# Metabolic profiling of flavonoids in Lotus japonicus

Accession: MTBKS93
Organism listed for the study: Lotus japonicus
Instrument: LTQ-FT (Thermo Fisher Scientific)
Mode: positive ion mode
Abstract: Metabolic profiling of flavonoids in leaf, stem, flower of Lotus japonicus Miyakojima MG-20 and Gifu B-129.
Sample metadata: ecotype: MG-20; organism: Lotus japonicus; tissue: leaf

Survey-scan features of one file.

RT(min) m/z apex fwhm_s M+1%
27.73 328.2343 3.8e4 50 -
27.73 773.2177 3.7e4 9 37
27.73 261.1319 2.8e4 19 -
27.73 267.2370 2.7e4 9 -
27.81 264.1451 5.3e4 5 -
27.89 286.1272 2.3e4 11 -
27.90 264.1452 9.5e4 8 12
27.92 371.2291 8.0e4 10 16
27.92 250.2103 4.0e4 8 -
27.92 409.1851 4.0e4 11 -
28.01 284.2079 3.9e4 14 -
28.03 250.2103 4.2e4 7 -
28.04 389.2186 8.4e4 9 18
28.06 913.2663 1.7e4 7 -
28.08 287.1112 4.6e4 5 -
28.08 411.2006 1.6e4 9 -
28.09 1125.6916 3.2e4 125 -
28.11 372.2608 2.6e4 134 -
28.12 252.2179 8.5e4 12 -
28.12 295.2684 6.8e4 9 -
28.12 470.3590 2.9e4 142 -
28.12 529.2514 2.1e4 8 -
28.12 294.2610 2.1e4 17 -
28.15 1124.6884 8.6e4 141 -
28.17 264.1452 7.3e4 3 -
28.17 250.2103 4.4e4 7 -
28.17 302.1246 2.4e4 9 -
28.20 284.2079 4.3e4 13 -
28.20 378.0308 1.9e4 20 -
28.20 842.2755 1.8e4 9 32
28.20 609.2688 1.6e4 43 -
28.22 607.2049 2.5e4 8 30
28.23 252.2179 9.1e4 9 -
28.26 344.2294 3.9e4 142 -
28.26 286.1272 3.5e4 8 15
28.28 250.2103 4.2e4 7 -
28.30 272.1923 5.3e4 6 -
28.30 757.2222 4.1e4 8 42
28.33 271.1854 1.9e4 38 21
28.39 1134.4408 2.6e4 16 72
